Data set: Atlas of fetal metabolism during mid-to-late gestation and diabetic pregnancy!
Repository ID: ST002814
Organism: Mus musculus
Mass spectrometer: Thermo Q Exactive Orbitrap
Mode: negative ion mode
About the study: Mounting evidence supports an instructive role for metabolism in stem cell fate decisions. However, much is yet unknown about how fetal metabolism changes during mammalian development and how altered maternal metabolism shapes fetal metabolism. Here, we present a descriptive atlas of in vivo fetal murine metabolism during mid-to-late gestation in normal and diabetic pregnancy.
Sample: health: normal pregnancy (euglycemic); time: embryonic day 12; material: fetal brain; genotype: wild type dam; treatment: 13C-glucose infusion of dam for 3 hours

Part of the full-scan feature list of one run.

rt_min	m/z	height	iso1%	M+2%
0.26	182.9956	2.4e4	-	-
0.44	165.9951	1.2e4	-	-
1.06	167.0518	2.4e4	-	-
1.12	182.9461	3.1e4	-	-
1.12	182.9807	2.4e4	-	-
1.12	166.0382	1.6e4	-	-
1.12	184.9424	9.7e3	-	-
1.17	166.0766	3.2e4	-	-
1.17	166.0459	2.7e4	-	-
1.23	182.9555	6.8e4	-	-
1.34	182.8964	4.2e4	-	-
1.39	98.3956	2.2e5	-	-
1.39	416.7579	2.1e5	-	-
1.39	911.5587	1.7e5	-	-
1.39	861.5421	1.5e5	-	-
1.39	909.5431	1.4e5	-	-
1.44	484.9939	2.1e5	143	-
1.44	485.2218	2.0e5	-	-
1.44	776.5510	1.7e5	-	-
1.44	428.2052	1.4e5	-	-
1.44	894.5801	1.4e5	-	-
1.44	863.5576	8.4e4	-	-
1.48	77.4775	2.1e5	-	-
1.48	796.5509	1.9e5	-	-
1.48	892.5646	1.9e5	-	-
1.48	303.1977	1.8e5	-	-
1.48	740.5185	1.7e5	-	-
1.48	716.5188	1.7e5	-	-
1.48	305.2464	1.4e5	-	-
1.48	367.3557	1.2e5	-	-
1.48	121.5715	1.1e5	-	-
1.48	136.8208	1.1e5	-	-
1.48	90.9515	9.1e4	-	-
1.48	182.9867	8.7e4	-	-
1.53	483.2717	2.2e5	-	-
1.53	714.5036	2.1e5	47	-
1.53	335.1843	2.1e5	-	-
1.53	742.5341	2.0e5	-	-
1.53	613.5374	1.7e5	-	-
1.53	485.1515	1.6e5	-	-
1.53	337.2034	1.6e5	-	-
1.53	88.0606	1.5e5	-	-
1.53	896.5954	1.2e5	-	-
1.53	91.1755	1.1e5	-	-
1.53	182.9892	9.0e4	-	-
1.58	501.2756	2.1e5	-	-
1.58	239.1997	2.1e5	-	-
1.58	295.2255	2.1e5	-	-
1.58	267.2314	2.0e5	-	-
1.58	270.2061	1.9e5	-	-
1.58	585.5061	1.9e5	-	-
1.58	223.0265	1.8e5	-	-
1.58	339.3243	1.7e5	-	-
1.58	278.1986	1.5e5	-	-
1.58	814.5184	1.4e5	-	-
1.58	283.2366	1.4e5	-	-
1.58	225.1841	1.2e5	-	-
1.58	688.4864	1.2e5	-	-
1.58	309.2773	1.1e5	-	-
1.58	277.2157	1.1e5	-	-
1.62	197.1527	2.2e5	-	-
1.62	372.2730	2.2e5	-	-
1.62	524.2954	2.1e5	-	-
1.62	255.2858	2.1e5	-	-
1.62	283.3269	2.0e5	-	-
1.62	373.2571	1.8e5	-	-
1.62	313.2362	1.8e5	-	-
1.62	536.5010	1.8e5	-	-
1.62	283.1903	1.8e5	-	-
1.62	315.2157	1.7e5	-	-
1.62	301.1997	1.4e5	-	-
1.62	499.2578	1.3e5	-	-
1.62	70.3166	1.3e5	-	-
1.62	307.2738	1.3e5	-	-
1.62	751.5409	1.2e5	-	-
1.62	249.1479	1.2e5	-	-
1.62	375.3094	1.2e5	-	-
1.62	403.3042	1.0e5	-	-
1.62	183.1369	1.0e5	-	-
1.67	415.1373	2.2e5	-	-
1.67	332.2338	2.1e5	-	-
1.67	283.2929	2.1e5	-	-
1.67	346.2130	2.0e5	-	-
1.67	341.2782	2.0e5	-	-
1.67	255.2090	1.9e5	-	-
1.67	169.1213	1.8e5	-	-
1.67	871.5831	1.7e5	71	-
1.67	341.2419	1.6e5	-	-
1.67	528.2692	1.6e5	-	-
1.67	210.1482	1.5e5	-	-
1.67	322.2367	1.5e5	-	-
1.67	91.2423	1.4e5	-	-
1.67	287.1841	1.2e5	-	-
1.67	340.2101	9.0e4	-	-
1.72	258.1150	2.3e5	-	-
1.72	243.1947	2.2e5	-	-
1.72	468.2354	2.0e5	-	-
1.72	278.2983	1.7e5	-	-
1.72	355.2216	1.6e5	-	-
1.72	233.1529	1.2e5	-	-
